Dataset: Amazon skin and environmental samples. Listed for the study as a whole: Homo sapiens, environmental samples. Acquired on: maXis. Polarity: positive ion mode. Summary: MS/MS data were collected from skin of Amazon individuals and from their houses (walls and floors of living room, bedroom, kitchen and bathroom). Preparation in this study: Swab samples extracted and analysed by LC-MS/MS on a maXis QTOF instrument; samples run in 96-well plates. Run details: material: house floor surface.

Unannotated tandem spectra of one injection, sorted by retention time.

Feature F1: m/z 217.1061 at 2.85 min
major, 30-70%: 111.045 139.077 141.084 173.078 181.123 183.101 183.136 201.151 208.106
dominant, >70%: 217.105

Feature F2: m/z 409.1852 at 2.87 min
trace, <10%: 125.097 135.120 183.095 239.082
minor, 10-30%: 195.109 233.116 237.104 239.124 407.191
dominant, >70%: 409.190

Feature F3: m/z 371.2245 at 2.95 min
minor, 10-30%: 89.059 133.098 137.096 149.134 177.113 369.224
major, 30-70%: 133.086 191.142 209.153
dominant, >70%: 371.228

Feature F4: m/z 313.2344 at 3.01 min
minor, 10-30%: 107.047 151.037 169.130 225.091
major, 30-70%: 209.113 211.080 214.082 279.140 297.150
dominant, >70%: 313.234

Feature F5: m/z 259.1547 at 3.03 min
major, 30-70%: 86.058 146.048 176.117 177.088 181.124 223.131 225.151 259.151
dominant, >70%: 97.063 241.143

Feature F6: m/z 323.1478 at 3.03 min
minor, 10-30%: 119.088 121.029 197.079 232.078 245.122 307.198 321.128
major, 30-70%: 121.062 261.115
dominant, >70%: 323.144

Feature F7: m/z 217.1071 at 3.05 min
minor, 10-30%: 174.083
major, 30-70%: 97.068 129.024 153.098 157.125 173.080 199.094 199.147 200.130
dominant, >70%: 217.105

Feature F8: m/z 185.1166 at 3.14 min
minor, 10-30%: 93.062 109.066 123.117 126.043 141.048 166.072 167.070 167.106 170.058
dominant, >70%: 185.119

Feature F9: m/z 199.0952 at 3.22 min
minor, 10-30%: 95.047 123.079 125.058 141.088 145.100 155.068 181.085
major, 30-70%: 97.066 181.124
dominant, >70%: 199.095

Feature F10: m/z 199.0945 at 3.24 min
minor, 10-30%: 107.047 121.099 123.043 140.086 158.008 168.061
major, 30-70%: 153.092 163.074 180.110
dominant, >70%: 199.094

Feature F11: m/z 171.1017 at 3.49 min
minor, 10-30%: 87.044 135.084
major, 30-70%: 83.085 95.085 107.086 153.092 155.108 171.104
dominant, >70%: 97.101 125.097

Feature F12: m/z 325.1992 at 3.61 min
minor, 10-30%: 99.043 119.088 163.073 163.110 209.117 289.180 307.194 309.203 323.184
dominant, >70%: 325.198

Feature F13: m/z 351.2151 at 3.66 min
minor, 10-30%: 125.099 127.075 147.078 157.102 205.127 251.164 315.192 335.278 349.200
dominant, >70%: 351.212

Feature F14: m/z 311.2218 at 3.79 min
major, 30-70%: 105.074 127.075 137.095 155.109 217.121
dominant, >70%: 93.070 165.128 293.174 293.210 311.218

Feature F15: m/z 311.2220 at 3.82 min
major, 30-70%: 107.085 165.129 275.199 293.176 295.189 309.168
dominant, >70%: 125.096 127.077 240.162 293.212

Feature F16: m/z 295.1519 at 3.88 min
minor, 10-30%: 135.083 163.113 209.113 237.090 260.156 277.183 279.157 279.197 293.175
dominant, >70%: 295.152

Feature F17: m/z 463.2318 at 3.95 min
major, 30-70%: 107.049 137.060 177.090 226.112 249.110 307.163 446.184 461.211 461.253
dominant, >70%: 463.228

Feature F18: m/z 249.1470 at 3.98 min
minor, 10-30%: 105.072 111.084 119.088 167.070 173.093 231.176 232.140 233.115 233.149
dominant, >70%: 249.148

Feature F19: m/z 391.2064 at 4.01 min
trace, <10%: 143.074 191.072 233.151 251.128 333.166 389.194
minor, 10-30%: 227.129 373.187
major, 30-70%: 389.251
dominant, >70%: 391.209

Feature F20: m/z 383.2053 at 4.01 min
major, 30-70%: 113.057 236.099 365.177 367.218 381.226
dominant, >70%: 99.044 123.041 213.114 381.187 383.202

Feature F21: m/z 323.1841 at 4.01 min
minor, 10-30%: 119.085 127.079 137.095 183.102 221.152 289.181 304.187 307.187
major, 30-70%: 107.085
dominant, >70%: 323.183

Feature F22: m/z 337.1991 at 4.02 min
trace, <10%: 125.097 232.142 254.127 290.188 303.156 303.192 335.221 335.283
minor, 10-30%: 335.184
dominant, >70%: 337.199

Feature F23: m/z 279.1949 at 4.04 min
major, 30-70%: 137.093 141.053 149.096 155.108 211.168 279.193
dominant, >70%: 109.062 127.112 149.024 261.182

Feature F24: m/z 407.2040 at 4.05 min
minor, 10-30%: 109.065 165.090 181.121 193.128 227.126 251.124 389.198 405.186 405.223
dominant, >70%: 407.207

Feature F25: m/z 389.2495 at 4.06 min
trace, <10%: 139.095 161.094 178.125 235.138 327.227
minor, 10-30%: 245.142 333.175 373.188 387.232
dominant, >70%: 389.249

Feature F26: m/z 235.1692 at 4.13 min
major, 30-70%: 107.086 109.101 125.094 135.114 153.124 189.161 191.180 217.159
dominant, >70%: 195.096 235.172

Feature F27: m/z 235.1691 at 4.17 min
major, 30-70%: 93.070 107.087 135.113 136.054 147.116 189.166 191.001 217.165
dominant, >70%: 121.102 235.172

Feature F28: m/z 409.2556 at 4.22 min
minor, 10-30%: 123.045 127.078 131.085 233.155 373.221 407.213
major, 30-70%: 127.111 407.206 407.229
dominant, >70%: 409.255

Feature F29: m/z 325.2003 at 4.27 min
major, 30-70%: 95.087 227.160 307.190
dominant, >70%: 99.083 107.084 137.093 139.111 153.093 205.122 309.203

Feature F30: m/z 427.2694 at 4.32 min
major, 30-70%: 123.079 175.069
dominant, >70%: 99.047 107.085 143.107 149.095 325.141 393.231 425.208 427.273

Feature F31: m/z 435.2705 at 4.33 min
trace, <10%: 95.087 123.081 125.097 196.093 398.239 417.246 418.260
minor, 10-30%: 433.229 433.256
dominant, >70%: 435.270

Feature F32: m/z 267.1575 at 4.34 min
minor, 10-30%: 123.080 133.100 137.098 147.116 155.113 183.089 221.126 250.147 251.198
dominant, >70%: 267.157

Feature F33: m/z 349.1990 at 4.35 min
trace, <10%: 99.045 109.101 125.058 137.094 175.073 261.148 331.197 333.202 347.181
dominant, >70%: 349.199

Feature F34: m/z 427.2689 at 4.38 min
major, 30-70%: 93.072 119.085 165.090 171.112 391.264
dominant, >70%: 117.090 143.107 425.213 425.251 427.270

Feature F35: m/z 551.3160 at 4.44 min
minor, 10-30%: 137.063 267.130 267.157 277.176 282.164 291.155 335.181 549.353
dominant, >70%: 549.302 551.315

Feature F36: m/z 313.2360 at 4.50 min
minor, 10-30%: 107.086 109.101 140.108 165.086 275.202 277.218 295.189 295.224 311.175
dominant, >70%: 313.235

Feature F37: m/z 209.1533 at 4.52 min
minor, 10-30%: 125.096 177.056
major, 30-70%: 97.065 107.051 109.068 135.079 137.102 175.144 192.115
dominant, >70%: 209.156

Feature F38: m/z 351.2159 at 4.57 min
minor, 10-30%: 101.060 109.064 155.143 177.087 195.123 209.165 333.205 334.202 349.199
dominant, >70%: 351.213

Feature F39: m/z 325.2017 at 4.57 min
major, 30-70%: 151.110
dominant, >70%: 143.104 149.095 161.097 179.106 183.099 221.117 285.276 289.178 307.218

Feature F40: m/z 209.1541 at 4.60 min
minor, 10-30%: 125.991 135.116 173.134 188.075
major, 30-70%: 123.080 133.098 139.038 151.110 191.107
dominant, >70%: 209.156

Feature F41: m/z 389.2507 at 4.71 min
trace, <10%: 113.061 135.080 143.107 167.034 171.099 183.104 183.136 308.694 374.269
dominant, >70%: 389.252

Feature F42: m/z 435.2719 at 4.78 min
trace, <10%: 123.082 167.142 183.097 225.159 227.129 246.142 419.245
minor, 10-30%: 433.221 433.265
dominant, >70%: 435.272

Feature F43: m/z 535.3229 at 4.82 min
minor, 10-30%: 143.107 173.098 189.115 245.136 267.155 291.163 351.215 415.237
major, 30-70%: 533.307
dominant, >70%: 535.324

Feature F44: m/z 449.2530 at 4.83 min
minor, 10-30%: 125.095 233.121 241.141 245.139 259.155 447.270
major, 30-70%: 429.248 447.237
dominant, >70%: 133.064 449.252

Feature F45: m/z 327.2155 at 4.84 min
major, 30-70%: 111.079 131.087 159.122 173.117 292.198 309.207
dominant, >70%: 107.086 139.111 311.219 327.213

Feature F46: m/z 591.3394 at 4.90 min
minor, 10-30%: 305.130
major, 30-70%: 227.128 245.138 369.229 387.240 403.225 415.225 555.315 573.328
dominant, >70%: 591.331

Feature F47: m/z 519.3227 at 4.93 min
minor, 10-30%: 219.136 273.144 373.219 389.227 463.269 483.291 501.307 517.283 517.309
dominant, >70%: 519.326

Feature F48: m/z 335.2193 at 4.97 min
trace, <10%: 271.210 317.214
minor, 10-30%: 93.069 123.080 157.104 201.130 248.201 333.174 333.203
dominant, >70%: 335.217

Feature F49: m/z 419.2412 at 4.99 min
trace, <10%: 403.254
minor, 10-30%: 125.094 227.124 228.132 245.136 399.236 400.239 417.258 417.285
dominant, >70%: 419.241

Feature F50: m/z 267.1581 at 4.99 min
minor, 10-30%: 85.098 92.026 95.083 127.074 149.097 172.098 222.188 249.147 251.198
dominant, >70%: 267.156

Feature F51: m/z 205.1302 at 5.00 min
minor, 10-30%: 87.042 97.066 142.091 147.068 161.134 178.117 181.074 184.075 186.144
dominant, >70%: 205.130

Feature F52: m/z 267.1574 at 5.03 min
minor, 10-30%: 92.026 113.062 125.096 127.078 159.114 209.118 249.141 250.154 251.201
dominant, >70%: 267.158

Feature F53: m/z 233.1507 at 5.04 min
minor, 10-30%: 89.064 140.082 171.137 175.132 211.041 219.097 222.103 223.203
major, 30-70%: 172.098
dominant, >70%: 233.152

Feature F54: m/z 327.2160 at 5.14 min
major, 30-70%: 133.101 165.126 171.114 245.066 273.180 273.219 311.187
dominant, >70%: 136.115 291.198 325.204

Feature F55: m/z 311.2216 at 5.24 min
major, 30-70%: 101.059 111.077 137.096 149.132 187.106 247.203 277.223 293.214
dominant, >70%: 275.200 311.219

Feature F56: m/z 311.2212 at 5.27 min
major, 30-70%: 121.101 123.079 155.106 205.125 292.200 293.177
dominant, >70%: 99.044 275.204 293.211 311.217

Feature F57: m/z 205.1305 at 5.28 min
minor, 10-30%: 95.051 101.063 117.073 141.095 157.099 190.101 197.049
major, 30-70%: 178.091 178.120
dominant, >70%: 205.132

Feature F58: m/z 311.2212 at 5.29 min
major, 30-70%: 99.045 141.093 149.129 151.110 309.165 309.203
dominant, >70%: 125.093 275.200 293.211 295.197

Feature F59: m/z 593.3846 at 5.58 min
trace, <10%: 111.115 137.058 199.100 227.127 251.165 317.172 573.362 575.377
minor, 10-30%: 591.348
dominant, >70%: 593.387

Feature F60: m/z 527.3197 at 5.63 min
major, 30-70%: 109.100 507.323
dominant, >70%: 141.093 155.108 221.149 227.125 385.221 489.360 509.376 527.322

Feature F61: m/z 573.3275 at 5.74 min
major, 30-70%: 228.129 399.241 554.337
dominant, >70%: 171.102 227.128 385.221 535.342 553.338 555.312 571.333

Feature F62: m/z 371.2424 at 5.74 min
minor, 10-30%: 97.101 227.128 259.201 268.260 369.253 369.293 369.320
major, 30-70%: 93.073 171.107
dominant, >70%: 371.240

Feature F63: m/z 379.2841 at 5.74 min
major, 30-70%: 137.134 155.106 187.150 223.170 235.135 377.319
dominant, >70%: 123.082 340.351 361.277 379.288

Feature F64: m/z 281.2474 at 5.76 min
major, 30-70%: 93.071 99.081 151.112 161.130 193.159 193.190
dominant, >70%: 95.085 245.225 263.239 281.244

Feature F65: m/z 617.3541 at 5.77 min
major, 30-70%: 135.080 143.103 213.111 412.240
dominant, >70%: 109.064 109.101 227.127 429.245 599.349 617.360

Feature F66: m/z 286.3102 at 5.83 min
trace, <10%: 95.084 97.105 99.079 196.101 223.203
minor, 10-30%: 90.090 169.122 267.195 267.231
dominant, >70%: 286.311

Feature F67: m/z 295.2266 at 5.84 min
major, 30-70%: 111.041 141.126 165.014 183.105 259.209 278.218 279.233 293.204
dominant, >70%: 277.215 295.224

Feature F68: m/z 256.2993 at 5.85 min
trace, <10%: 113.093 123.119 127.112 177.163 191.180 203.180 221.191 237.199 240.268
dominant, >70%: 256.300

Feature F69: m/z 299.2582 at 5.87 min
minor, 10-30%: 97.066 141.124 221.163 245.228 280.203
major, 30-70%: 111.116 239.236 257.246 263.236
dominant, >70%: 299.255

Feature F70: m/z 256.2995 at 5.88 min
trace, <10%: 81.073 165.131
minor, 10-30%: 137.132 203.178 220.172 221.191 222.193 237.182 239.201
dominant, >70%: 256.300

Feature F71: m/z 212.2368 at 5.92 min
trace, <10%: 99.082 108.088 131.085 133.097 166.165 173.153 175.153 197.127
minor, 10-30%: 109.103
dominant, >70%: 212.237

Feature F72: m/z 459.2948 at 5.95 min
trace, <10%: 101.061
minor, 10-30%: 107.084 143.089 177.124 209.120 297.209 361.201 423.274 443.352
dominant, >70%: 459.290

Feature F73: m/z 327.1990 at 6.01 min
minor, 10-30%: 85.063
major, 30-70%: 91.057 97.103 105.067 121.101 285.280 289.217 307.225 308.224
dominant, >70%: 327.204

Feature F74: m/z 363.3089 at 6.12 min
major, 30-70%: 93.071 106.058 113.133 122.107 149.052 185.119 221.149 291.188
dominant, >70%: 89.059 363.309

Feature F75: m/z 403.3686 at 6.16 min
trace, <10%: 114.089 121.099 269.267 291.252 320.280 336.286 368.282
minor, 10-30%: 403.369
major, 30-70%: 268.263
dominant, >70%: 401.287

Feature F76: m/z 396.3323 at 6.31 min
trace, <10%: 134.093 177.114 185.188 273.247
minor, 10-30%: 89.058 133.085 239.148 396.333
major, 30-70%: 380.313
dominant, >70%: 379.307

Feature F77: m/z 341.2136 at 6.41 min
minor, 10-30%: 146.043 161.132 163.078 321.275 325.270 339.244
major, 30-70%: 105.031 109.101 323.251
dominant, >70%: 341.214

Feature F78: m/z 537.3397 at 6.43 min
trace, <10%: 99.080 153.092 172.067 293.216 358.228 465.243 519.327
minor, 10-30%: 125.098 171.101
dominant, >70%: 537.339

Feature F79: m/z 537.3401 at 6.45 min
trace, <10%: 117.095 143.105 207.136 221.152 534.365
minor, 10-30%: 89.061 227.128 275.201 519.335
dominant, >70%: 537.338

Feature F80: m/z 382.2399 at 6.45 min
minor, 10-30%: 95.088 165.095 171.010 241.151 271.151 342.219 360.225 380.331
dominant, >70%: 341.215 359.225

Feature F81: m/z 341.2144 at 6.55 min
major, 30-70%: 91.055 109.103 133.100 171.011 200.199 277.216 301.141 303.155 339.292
dominant, >70%: 341.214

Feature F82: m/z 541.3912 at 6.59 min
trace, <10%: 85.102 89.058 95.087 133.084 184.177 267.162 539.349
minor, 10-30%: 109.100 201.184
dominant, >70%: 183.175

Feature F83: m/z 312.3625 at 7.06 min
trace, <10%: 99.049 107.087 111.120 125.091 180.182 197.155 239.235 277.253 293.248
dominant, >70%: 312.362

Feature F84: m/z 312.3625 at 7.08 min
trace, <10%: 107.083 109.100 123.084 135.118 189.128 239.233 247.245 275.234 293.246
dominant, >70%: 312.363

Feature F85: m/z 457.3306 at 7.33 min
major, 30-70%: 105.068 137.134 173.134 243.175 275.280 285.235 301.261 439.344 441.332
dominant, >70%: 455.340

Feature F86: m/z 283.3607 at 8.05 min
major, 30-70%: 97.135
dominant, >70%: 93.102 109.140 115.114 125.134 149.182 153.180 163.204 171.197 181.222

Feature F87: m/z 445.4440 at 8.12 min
minor, 10-30%: 227.221 259.212 399.432
major, 30-70%: 95.102 145.123 409.415 428.431
dominant, >70%: 427.429 443.415 445.443

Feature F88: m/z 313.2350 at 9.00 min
trace, <10%: 108.053 111.079 243.990 253.101 263.020 273.176 295.194 305.155 311.186
dominant, >70%: 313.236

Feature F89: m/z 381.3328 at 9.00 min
trace, <10%: 109.064 124.121 198.074 254.124 333.745 335.167 360.720
minor, 10-30%: 363.316 379.295
dominant, >70%: 381.334

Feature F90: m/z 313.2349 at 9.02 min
trace, <10%: 100.082 145.105 162.099 225.051 247.093 264.169 291.082 298.153 311.186
dominant, >70%: 313.235

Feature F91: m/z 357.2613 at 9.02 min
trace, <10%: 104.077 107.068 107.084 127.035 205.102 297.312 299.142 355.240
minor, 10-30%: 355.283
dominant, >70%: 357.262

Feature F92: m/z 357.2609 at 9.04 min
trace, <10%: 175.084 228.134 255.091 273.232 275.039 321.165 355.240 355.383
minor, 10-30%: 355.283
dominant, >70%: 357.261

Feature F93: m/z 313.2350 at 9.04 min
trace, <10%: 103.071 135.119 149.105 157.099 193.128 218.115 241.114 255.161 294.194
dominant, >70%: 313.235

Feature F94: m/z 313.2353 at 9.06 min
trace, <10%: 125.102 125.136 133.100 147.119 229.057 289.684 294.113 294.229 311.267
dominant, >70%: 313.236

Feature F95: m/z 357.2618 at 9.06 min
trace, <10%: 99.118 125.074 172.093 190.092 191.067 213.169 263.153 283.183
minor, 10-30%: 355.283
dominant, >70%: 357.261

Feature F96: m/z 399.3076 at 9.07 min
trace, <10%: 101.095 107.088 172.096 175.150 199.066 215.178 241.195 397.323
minor, 10-30%: 397.385
dominant, >70%: 399.309

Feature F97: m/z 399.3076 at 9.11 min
trace, <10%: 148.120 152.157 161.133 173.093 173.130 299.268 315.311 381.317 397.380
dominant, >70%: 399.308

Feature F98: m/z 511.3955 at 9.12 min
trace, <10%: 177.118 212.134 239.236 267.155 268.165 283.188 509.359 509.588
major, 30-70%: 509.414
dominant, >70%: 511.398

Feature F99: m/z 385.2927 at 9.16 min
trace, <10%: 149.129 189.047 213.111 217.080 285.147 317.049 328.208 350.181
minor, 10-30%: 147.121
dominant, >70%: 385.293

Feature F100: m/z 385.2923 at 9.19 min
trace, <10%: 83.087 115.110 135.082 219.096 337.358 365.383 371.251 383.309
minor, 10-30%: 383.272
dominant, >70%: 385.292

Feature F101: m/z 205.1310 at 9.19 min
minor, 10-30%: 101.060 102.063 143.062 144.103 148.969 163.963 174.104 177.073 178.119
dominant, >70%: 205.132

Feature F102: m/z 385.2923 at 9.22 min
trace, <10%: 173.085 252.119 316.228 333.208 342.714 360.068 383.202 383.346
minor, 10-30%: 383.279
dominant, >70%: 385.292

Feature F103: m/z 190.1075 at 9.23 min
trace, <10%: 125.931
minor, 10-30%: 87.045 88.047 102.971 122.061 130.085 131.092 169.078 173.077
dominant, >70%: 190.109

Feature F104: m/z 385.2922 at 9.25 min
trace, <10%: 104.990 129.058 139.112 191.102 213.010 231.101 383.310 383.325
minor, 10-30%: 383.269
dominant, >70%: 385.293

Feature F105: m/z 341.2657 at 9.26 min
trace, <10%: 121.066 170.085 171.106 239.152 243.125
minor, 10-30%: 116.104 186.185 302.145 320.211
dominant, >70%: 341.264

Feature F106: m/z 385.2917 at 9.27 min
trace, <10%: 140.002 149.134 215.022 259.127 270.122 283.153 383.273 383.311 383.447
dominant, >70%: 385.293

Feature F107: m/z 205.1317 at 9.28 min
minor, 10-30%: 123.089 130.087 144.098 148.099 161.078 165.108 166.123 178.131 179.116
dominant, >70%: 205.130

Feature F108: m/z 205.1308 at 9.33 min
minor, 10-30%: 88.047 130.085 130.106 157.992 163.124 164.067 178.994 181.096
major, 30-70%: 144.103
dominant, >70%: 205.133

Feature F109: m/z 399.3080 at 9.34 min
trace, <10%: 101.097 161.137 199.069 233.173 235.245 356.211 369.702 397.291 397.381
dominant, >70%: 399.306

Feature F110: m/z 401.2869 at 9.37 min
trace, <10%: 144.115 151.095 185.139 199.069 245.175 263.137 316.165 361.696
dominant, >70%: 399.309 401.288

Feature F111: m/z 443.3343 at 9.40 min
trace, <10%: 95.084 225.168 238.083 314.979 327.237 358.139 427.389 441.303 441.360
dominant, >70%: 443.332

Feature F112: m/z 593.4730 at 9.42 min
minor, 10-30%: 173.088 184.893 185.115 254.178 309.282 349.208 414.269
major, 30-70%: 313.236 591.456
dominant, >70%: 593.475

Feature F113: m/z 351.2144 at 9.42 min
minor, 10-30%: 89.063 137.075 161.102 195.128 321.319 333.202 333.303
major, 30-70%: 335.280 349.197
dominant, >70%: 351.215

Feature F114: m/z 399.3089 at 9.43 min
trace, <10%: 125.062 199.069 205.117 257.166 299.165 381.343 397.191 397.325 397.369
dominant, >70%: 399.310

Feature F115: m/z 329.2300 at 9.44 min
minor, 10-30%: 166.093 211.177 267.161 286.993 295.188 307.163 311.214 326.374 327.383
dominant, >70%: 329.230

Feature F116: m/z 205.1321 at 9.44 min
minor, 10-30%: 116.952 132.098 147.042 162.110 176.096 188.119 190.095
major, 30-70%: 101.062 148.094
dominant, >70%: 205.131

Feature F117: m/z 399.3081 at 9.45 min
trace, <10%: 109.066 170.034 199.082 207.149 254.100 330.261 397.287 397.332 397.360
dominant, >70%: 399.309

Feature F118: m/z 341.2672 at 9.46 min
trace, <10%: 111.081 155.144 183.087 211.125 270.093 283.157 285.147 301.082
minor, 10-30%: 323.239
dominant, >70%: 341.267
